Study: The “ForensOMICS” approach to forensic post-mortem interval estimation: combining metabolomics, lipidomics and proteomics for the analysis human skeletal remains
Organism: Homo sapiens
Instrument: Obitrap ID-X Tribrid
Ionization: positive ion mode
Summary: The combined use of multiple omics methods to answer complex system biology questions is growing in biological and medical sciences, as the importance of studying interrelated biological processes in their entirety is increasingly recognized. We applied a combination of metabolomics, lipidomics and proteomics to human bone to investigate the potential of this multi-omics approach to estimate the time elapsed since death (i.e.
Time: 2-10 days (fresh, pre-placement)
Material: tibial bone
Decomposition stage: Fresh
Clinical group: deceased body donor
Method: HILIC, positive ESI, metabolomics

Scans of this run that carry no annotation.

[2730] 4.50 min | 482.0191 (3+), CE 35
124.9991 Th, 4 / 125.2299 Th, 1 / 127.7197 Th, 2 / 133.0851 Th, 4 / 134.2878 Th, 2 / 136.3265 Th, 1 / 138.6876 Th, 2 / 138.9919 Th, 14 / 140.3373 Th, 2 / 162.0079 Th, 7 / 173.4610 Th, 20 / 177.1110 Th, 5 / 184.0723 Th, 13 / 192.0546 Th, 5 / 194.7546 Th, 2 / 195.6405 Th, 2 / 197.9998 Th, 12 / 201.2107 Th, 2 / 207.9953 Th, 63 / 230.9743 Th, 2 / 237.0344 Th, 69 / 238.0422 Th, 100 / 267.0031 Th, 6 / 283.1738 Th, 24 / 296.0428 Th, 3 / 302.0039 Th, 8 / 304.5074 Th, 2 / 341.3040 Th, 9 / 457.7234 Th, 3 / 465.3756 Th, 3 / 643.2198 Th, 3 / 1220.2380 Th, 2 / 1423.3668 Th, 3

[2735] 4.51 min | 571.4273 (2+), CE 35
131.6277 Th, 12 / 133.0852 Th, 100 / 144.2888 Th, 13 / 152.2083 Th, 14 / 152.2157 Th, 12 / 172.2187 Th, 12 / 173.4568 Th, 97 / 173.4663 Th, 47 / 173.7431 Th, 12 / 177.1114 Th, 44 / 194.8071 Th, 14 / 203.1878 Th, 15 / 204.0304 Th, 15 / 243.3233 Th, 16 / 337.1367 Th, 15 / 373.7657 Th, 18 / 482.9286 Th, 18 / 505.2320 Th, 17 / 768.4705 Th, 20 / 968.5970 Th, 16 / 1064.9523 Th, 17

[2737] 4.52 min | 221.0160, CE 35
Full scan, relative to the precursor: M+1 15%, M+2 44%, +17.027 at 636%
67.9266 Th, 8 / 92.8585 Th, 7 / 135.9812 Th, 16 / 198.0000 Th, 100 / 221.0163 Th, 22

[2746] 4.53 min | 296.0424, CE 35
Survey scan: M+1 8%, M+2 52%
65.9283 Th, 1 / 89.0359 Th, 1 / 116.0523 Th, 2 / 135.9811 Th, 4 / 179.9895 Th, 4 / 197.9999 Th, 100 / 221.0159 Th, 35 / 251.0623 Th, 3 / 267.0034 Th, 19

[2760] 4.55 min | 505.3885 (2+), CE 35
104.7411 Th, 8 / 108.5323 Th, 8 / 133.0852 Th, 100 / 134.8308 Th, 10 / 136.5815 Th, 10 / 147.3403 Th, 17 / 147.3491 Th, 16 / 147.3587 Th, 23 / 147.3677 Th, 24 / 147.3760 Th, 16 / 173.4557 Th, 14 / 173.4633 Th, 28 / 177.1109 Th, 27 / 181.3747 Th, 13 / 199.1246 Th, 17 / 224.9600 Th, 14 / 257.9580 Th, 13 / 362.2216 Th, 34 / 424.6891 Th, 15 / 547.3304 Th, 19 / 575.6232 Th, 12 / 629.4177 Th, 14 / 811.9259 Th, 15 / 854.1504 Th, 16 / 962.3218 Th, 16

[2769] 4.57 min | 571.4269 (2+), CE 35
111.0190 Th, 11 / 128.5758 Th, 11 / 133.0852 Th, 100 / 139.5628 Th, 13 / 140.0293 Th, 10 / 143.9304 Th, 12 / 157.5694 Th, 12 / 162.4360 Th, 12 / 163.1439 Th, 10 / 172.4506 Th, 12 / 173.4554 Th, 57 / 173.4648 Th, 82 / 177.1113 Th, 38 / 181.8104 Th, 13 / 220.7659 Th, 13 / 221.1378 Th, 13 / 249.9034 Th, 13 / 289.3560 Th, 13 / 303.3913 Th, 14 / 377.1596 Th, 15 / 601.1224 Th, 17 / 636.3809 Th, 17 / 780.8259 Th, 16 / 893.7761 Th, 15 / 956.2864 Th, 17

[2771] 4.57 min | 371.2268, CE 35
74.0530 Th, 52 / 89.0593 Th, 100 / 133.0851 Th, 74 / 149.0130 Th, 48 / 150.1609 Th, 47 / 267.2253 Th, 47 / 344.9734 Th, 57

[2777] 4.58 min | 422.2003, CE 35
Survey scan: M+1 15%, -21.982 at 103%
98.1028 Th, 6 / 124.1036 Th, 6 / 128.8744 Th, 7 / 251.8002 Th, 6 / 280.0378 Th, 7 / 293.2258 Th, 7 / 350.0658 Th, 6 / 354.2274 Th, 6 / 393.8243 Th, 7 / 415.1027 Th, 7 / 417.1353 Th, 6 / 422.2000 Th, 100

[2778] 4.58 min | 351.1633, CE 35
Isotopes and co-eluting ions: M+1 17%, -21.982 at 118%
70.9936 Th, 7 / 73.0243 Th, 7 / 114.2551 Th, 7 / 132.5956 Th, 7 / 142.6945 Th, 7 / 147.3403 Th, 10 / 147.3488 Th, 10 / 147.3591 Th, 15 / 147.3694 Th, 10 / 173.4626 Th, 14 / 351.1627 Th, 100

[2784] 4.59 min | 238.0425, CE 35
120.8815 Th, 30 / 138.9922 Th, 60 / 159.8304 Th, 27 / 198.0003 Th, 100 / 238.0423 Th, 43

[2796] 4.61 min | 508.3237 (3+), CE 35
130.9728 Th, 21 / 133.0852 Th, 82 / 142.7922 Th, 18 / 147.3458 Th, 30 / 147.3536 Th, 38 / 147.3636 Th, 57 / 147.3728 Th, 42 / 147.3806 Th, 20 / 148.1221 Th, 20 / 149.9804 Th, 19 / 153.5257 Th, 18 / 155.3846 Th, 19 / 163.8384 Th, 19 / 166.7300 Th, 19 / 173.4593 Th, 48 / 177.1111 Th, 52 / 189.8842 Th, 21 / 221.1378 Th, 27 / 223.1511 Th, 25 / 304.2955 Th, 22 / 305.9582 Th, 23 / 308.8066 Th, 24 / 349.6417 Th, 27 / 357.9901 Th, 26 / 413.8508 Th, 28 / 491.4293 Th, 100 / 724.7274 Th, 24 / 1341.5149 Th, 30

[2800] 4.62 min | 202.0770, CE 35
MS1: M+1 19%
55.4401 Th, 4 / 59.9642 Th, 4 / 65.7909 Th, 4 / 73.7576 Th, 3 / 111.9075 Th, 3 / 113.3213 Th, 3 / 116.3946 Th, 3 / 139.3431 Th, 3 / 158.5345 Th, 3 / 168.6936 Th, 3 / 171.2250 Th, 3 / 173.4591 Th, 6 / 185.4216 Th, 3 / 202.0768 Th, 100

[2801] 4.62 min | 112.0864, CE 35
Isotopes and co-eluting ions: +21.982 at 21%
70.0647 Th, 100 / 112.0864 Th, 8

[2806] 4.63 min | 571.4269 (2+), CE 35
120.7754 Th, 12 / 131.0697 Th, 16 / 133.0851 Th, 100 / 136.7178 Th, 14 / 143.6619 Th, 14 / 158.6546 Th, 16 / 173.4594 Th, 81 / 177.1110 Th, 60 / 183.1641 Th, 17 / 187.7313 Th, 16 / 237.7829 Th, 17 / 283.1740 Th, 17 / 563.9127 Th, 20

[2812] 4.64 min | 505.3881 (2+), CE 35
101.1257 Th, 7 / 102.8161 Th, 8 / 106.8303 Th, 8 / 111.2391 Th, 8 / 111.2750 Th, 9 / 115.8167 Th, 7 / 122.3568 Th, 8 / 127.7344 Th, 9 / 133.0851 Th, 100 / 163.6195 Th, 12 / 168.9359 Th, 11 / 173.4619 Th, 54 / 177.1111 Th, 49 / 221.1374 Th, 23 / 222.1034 Th, 12 / 231.5051 Th, 14 / 304.0056 Th, 12 / 362.2213 Th, 42 / 503.3044 Th, 13 / 608.3812 Th, 16 / 697.0389 Th, 15

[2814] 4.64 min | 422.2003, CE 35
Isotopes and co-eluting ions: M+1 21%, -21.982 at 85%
194.2348 Th, 4 / 283.7991 Th, 4 / 353.7979 Th, 4 / 378.1731 Th, 7 / 422.2003 Th, 100

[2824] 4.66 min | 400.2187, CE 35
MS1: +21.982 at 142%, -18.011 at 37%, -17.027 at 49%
70.0647 Th, 96 / 70.9215 Th, 30 / 86.0958 Th, 100 / 110.0188 Th, 32 / 114.0548 Th, 41 / 123.9435 Th, 31 / 199.0703 Th, 43 / 310.2192 Th, 31

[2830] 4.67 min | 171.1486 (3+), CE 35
72.0805 Th, 40 / 74.0134 Th, 28 / 77.2328 Th, 33 / 83.4702 Th, 33 / 89.3100 Th, 29 / 90.0425 Th, 30 / 114.6383 Th, 31 / 163.3535 Th, 34 / 167.9446 Th, 30 / 173.1275 Th, 100 / 173.4614 Th, 96 / 248.1424 Th, 30

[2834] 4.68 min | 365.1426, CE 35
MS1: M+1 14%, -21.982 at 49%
98.0595 Th, 9 / 126.0542 Th, 6 / 234.8981 Th, 4 / 239.1016 Th, 6 / 253.7575 Th, 4 / 280.8522 Th, 4 / 320.1219 Th, 4 / 365.1425 Th, 100

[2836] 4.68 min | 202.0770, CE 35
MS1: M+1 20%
100.0751 Th, 3 / 113.8497 Th, 3 / 153.1345 Th, 3 / 202.0767 Th, 100

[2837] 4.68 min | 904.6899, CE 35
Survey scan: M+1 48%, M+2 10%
99.9742 Th, 35 / 104.0277 Th, 38 / 104.9604 Th, 41 / 113.0297 Th, 36 / 117.1516 Th, 39 / 133.0853 Th, 100 / 145.0662 Th, 46 / 145.8617 Th, 50 / 183.0084 Th, 46 / 223.1999 Th, 53 / 373.8839 Th, 64 / 456.8648 Th, 61 / 476.3588 Th, 66 / 481.1907 Th, 62 / 505.7915 Th, 64 / 539.2247 Th, 65 / 566.6241 Th, 60 / 613.6798 Th, 60 / 647.4366 Th, 60 / 807.3296 Th, 74

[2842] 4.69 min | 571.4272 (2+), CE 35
107.7335 Th, 5 / 112.7764 Th, 6 / 132.1859 Th, 5 / 133.0852 Th, 45 / 134.0885 Th, 13 / 134.9099 Th, 6 / 149.9442 Th, 7 / 173.4602 Th, 100 / 174.4480 Th, 7 / 177.1112 Th, 24 / 183.6964 Th, 8 / 188.2705 Th, 7 / 219.8798 Th, 9 / 220.7672 Th, 8 / 221.1375 Th, 9 / 229.5119 Th, 7 / 327.2068 Th, 8 / 358.9627 Th, 9 / 428.7618 Th, 17 / 431.6620 Th, 10 / 436.7733 Th, 8 / 484.0779 Th, 9 / 563.9135 Th, 8 / 689.6578 Th, 8 / 732.6038 Th, 8 / 860.5632 Th, 10

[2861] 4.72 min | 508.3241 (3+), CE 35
133.0853 Th, 100 / 136.2606 Th, 15 / 144.4023 Th, 14 / 147.3339 Th, 21 / 147.3411 Th, 26 / 147.3518 Th, 20 / 147.3608 Th, 44 / 147.3698 Th, 35 / 147.3793 Th, 21 / 147.3882 Th, 15 / 147.4140 Th, 20 / 152.7323 Th, 14 / 155.0886 Th, 14 / 172.4741 Th, 17 / 173.4584 Th, 32 / 190.9061 Th, 18 / 221.1375 Th, 21 / 271.1010 Th, 18 / 279.6737 Th, 22 / 303.3383 Th, 22 / 491.4305 Th, 73 / 653.0077 Th, 21 / 775.2776 Th, 20 / 1113.1010 Th, 23

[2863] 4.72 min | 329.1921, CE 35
59.0600 Th, 53 / 98.9837 Th, 100 / 119.0945 Th, 6 / 128.9985 Th, 5 / 148.1809 Th, 7 / 191.8777 Th, 6 / 217.9281 Th, 6 / 230.8256 Th, 7 / 268.2620 Th, 11 / 300.7005 Th, 5

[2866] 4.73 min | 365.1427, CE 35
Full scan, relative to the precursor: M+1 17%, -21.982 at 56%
64.9795 Th, 4 / 70.0648 Th, 5 / 98.0595 Th, 9 / 126.0544 Th, 9 / 163.0291 Th, 4 / 193.0026 Th, 4 / 210.8221 Th, 4 / 210.8339 Th, 4 / 211.1072 Th, 5 / 239.1021 Th, 5 / 259.1562 Th, 4 / 281.2328 Th, 4 / 285.2336 Th, 4 / 341.9333 Th, 4 / 365.1428 Th, 100

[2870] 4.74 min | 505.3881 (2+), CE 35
118.5257 Th, 9 / 122.6512 Th, 10 / 128.1259 Th, 10 / 133.0852 Th, 64 / 133.1279 Th, 10 / 146.3312 Th, 10 / 148.4939 Th, 12 / 173.4593 Th, 100 / 177.1112 Th, 53 / 192.9691 Th, 13 / 199.1243 Th, 19 / 202.9670 Th, 13 / 217.3203 Th, 14 / 221.1373 Th, 31 / 267.2666 Th, 14 / 276.8453 Th, 13 / 285.7877 Th, 14 / 304.2110 Th, 14 / 330.5443 Th, 16 / 362.2208 Th, 22 / 374.5422 Th, 15 / 408.0247 Th, 15 / 420.6181 Th, 15 / 432.1974 Th, 13 / 503.3089 Th, 15 / 527.1085 Th, 16 / 673.1333 Th, 14

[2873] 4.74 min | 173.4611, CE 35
52.1834 Th, 35 / 53.9602 Th, 41 / 56.8648 Th, 39 / 60.0886 Th, 44 / 84.7343 Th, 39 / 115.8897 Th, 34 / 119.7245 Th, 39 / 130.5773 Th, 38 / 147.3406 Th, 35 / 147.3507 Th, 62 / 147.3615 Th, 81 / 147.3714 Th, 69 / 173.4615 Th, 100

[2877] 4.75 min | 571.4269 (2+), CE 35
109.0526 Th, 11 / 117.6611 Th, 13 / 133.0852 Th, 100 / 135.0911 Th, 14 / 158.7236 Th, 16 / 158.7668 Th, 15 / 162.5647 Th, 15 / 165.3015 Th, 14 / 169.5887 Th, 20 / 173.4594 Th, 65 / 177.1112 Th, 46 / 210.0723 Th, 18 / 221.1372 Th, 42 / 293.1159 Th, 16 / 294.8046 Th, 21 / 306.0037 Th, 17 / 317.9978 Th, 16 / 354.3242 Th, 16 / 365.1649 Th, 16 / 865.9821 Th, 22

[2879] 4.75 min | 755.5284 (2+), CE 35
128.0903 Th, 32 / 133.0853 Th, 100 / 141.4083 Th, 32 / 147.3405 Th, 37 / 147.3492 Th, 60 / 147.3587 Th, 91 / 147.3674 Th, 67 / 147.3763 Th, 54 / 149.5659 Th, 38 / 156.0891 Th, 38 / 156.4534 Th, 36 / 169.1486 Th, 36 / 172.3934 Th, 39 / 173.4583 Th, 44 / 176.9392 Th, 38 / 177.1113 Th, 56 / 177.6448 Th, 36 / 212.4469 Th, 39 / 220.5702 Th, 35 / 267.1783 Th, 37 / 362.3640 Th, 38 / 697.1245 Th, 48 / 1254.5603 Th, 49

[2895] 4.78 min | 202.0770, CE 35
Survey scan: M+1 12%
99.0634 Th, 4 / 118.8444 Th, 3 / 120.9569 Th, 4 / 126.9826 Th, 4 / 136.1122 Th, 3 / 158.8882 Th, 4 / 169.1558 Th, 5 / 187.8598 Th, 4 / 202.0769 Th, 100

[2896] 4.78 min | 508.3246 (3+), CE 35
133.0851 Th, 86 / 143.3332 Th, 15 / 147.1414 Th, 16 / 161.0388 Th, 19 / 172.5771 Th, 23 / 173.4558 Th, 22 / 173.4627 Th, 37 / 173.8091 Th, 19 / 177.1108 Th, 30 / 221.1371 Th, 64 / 229.0456 Th, 21 / 243.1513 Th, 27 / 264.6941 Th, 23 / 318.5504 Th, 26 / 390.2914 Th, 24 / 491.4298 Th, 100 / 598.3386 Th, 23 / 688.2781 Th, 26 / 844.5859 Th, 26 / 1346.8813 Th, 24

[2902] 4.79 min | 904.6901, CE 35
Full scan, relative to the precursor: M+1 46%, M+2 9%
133.0852 Th, 100 / 151.9604 Th, 49 / 189.9893 Th, 49 / 270.0683 Th, 55 / 344.7816 Th, 70 / 481.2260 Th, 56

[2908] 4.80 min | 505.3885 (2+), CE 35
99.0634 Th, 8 / 103.7613 Th, 9 / 107.4580 Th, 10 / 113.1001 Th, 9 / 113.4152 Th, 10 / 115.4446 Th, 12 / 117.0903 Th, 15 / 120.7374 Th, 11 / 121.4810 Th, 10 / 132.9177 Th, 13 / 133.0853 Th, 100 / 134.7861 Th, 12 / 135.4923 Th, 12 / 154.1979 Th, 15 / 162.8145 Th, 13 / 173.4561 Th, 47 / 173.4653 Th, 45 / 173.9719 Th, 14 / 177.1112 Th, 84 / 188.7030 Th, 15 / 198.1772 Th, 19 / 221.1377 Th, 32 / 225.1562 Th, 16 / 239.1483 Th, 17 / 239.8697 Th, 14 / 283.9046 Th, 17 / 351.8248 Th, 16 / 362.2213 Th, 35 / 503.3063 Th, 18 / 591.3600 Th, 19 / 667.9565 Th, 18 / 928.4481 Th, 17 / 959.1266 Th, 19

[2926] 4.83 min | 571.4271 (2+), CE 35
108.8006 Th, 9 / 115.2642 Th, 11 / 115.3586 Th, 10 / 121.1635 Th, 11 / 124.6509 Th, 12 / 127.9223 Th, 10 / 132.8132 Th, 11 / 133.0851 Th, 100 / 141.5631 Th, 13 / 142.4256 Th, 10 / 147.9138 Th, 10 / 150.4124 Th, 12 / 158.1490 Th, 12 / 172.8895 Th, 12 / 173.4585 Th, 82 / 177.1112 Th, 40 / 178.1149 Th, 14 / 200.4831 Th, 14 / 207.7685 Th, 15 / 221.1383 Th, 15 / 247.0845 Th, 14 / 343.4397 Th, 15 / 563.4149 Th, 23 / 729.8331 Th, 17 / 905.6823 Th, 19 / 1005.9630 Th, 17

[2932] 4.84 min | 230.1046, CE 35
58.0648 Th, 10 / 72.9808 Th, 7 / 85.0278 Th, 11 / 98.0595 Th, 26 / 106.9285 Th, 7 / 113.0706 Th, 9 / 155.8267 Th, 9 / 167.0809 Th, 9 / 187.0622 Th, 23 / 219.0396 Th, 8 / 230.1046 Th, 100

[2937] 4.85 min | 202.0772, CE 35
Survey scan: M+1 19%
58.5198 Th, 3 / 62.5509 Th, 3 / 66.4010 Th, 3 / 110.2023 Th, 3 / 113.5801 Th, 3 / 115.2388 Th, 3 / 158.0184 Th, 3 / 166.7950 Th, 3 / 173.4564 Th, 28 / 173.4660 Th, 18 / 176.5777 Th, 3 / 197.3168 Th, 3 / 202.0768 Th, 100

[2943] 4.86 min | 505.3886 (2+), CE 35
117.0898 Th, 11 / 127.1559 Th, 11 / 133.0852 Th, 93 / 155.0980 Th, 15 / 157.5531 Th, 11 / 173.4579 Th, 100 / 173.4672 Th, 21 / 177.1111 Th, 42 / 178.1147 Th, 12 / 199.1252 Th, 13 / 209.7599 Th, 12 / 219.4243 Th, 17 / 221.1375 Th, 23 / 238.6993 Th, 14 / 239.1472 Th, 15 / 253.9330 Th, 13 / 283.6914 Th, 13 / 284.0090 Th, 16 / 306.8153 Th, 14 / 362.2209 Th, 16 / 394.3608 Th, 14 / 503.3011 Th, 24 / 618.7581 Th, 18 / 734.3217 Th, 15 / 763.9800 Th, 15

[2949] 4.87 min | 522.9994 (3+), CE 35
133.0853 Th, 30 / 133.9418 Th, 5 / 134.4801 Th, 5 / 136.5730 Th, 5 / 144.4473 Th, 5 / 152.3246 Th, 6 / 173.4626 Th, 100 / 175.9997 Th, 6 / 177.1114 Th, 16 / 179.1319 Th, 6 / 221.1375 Th, 23 / 237.6060 Th, 6 / 251.7139 Th, 6 / 268.0076 Th, 6 / 629.9852 Th, 7 / 640.1832 Th, 7 / 1080.0048 Th, 9 / 1287.5945 Th, 8

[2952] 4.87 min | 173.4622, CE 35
64.7488 Th, 20 / 65.1879 Th, 19 / 71.5592 Th, 19 / 86.5691 Th, 19 / 92.1858 Th, 20 / 94.9432 Th, 18 / 106.8970 Th, 22 / 108.1224 Th, 19 / 173.4632 Th, 100

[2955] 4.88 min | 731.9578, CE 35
87.0440 Th, 20 / 89.0598 Th, 100 / 133.0862 Th, 61 / 177.1123 Th, 16 / 185.8497 Th, 14 / 259.3260 Th, 14 / 715.3424 Th, 15
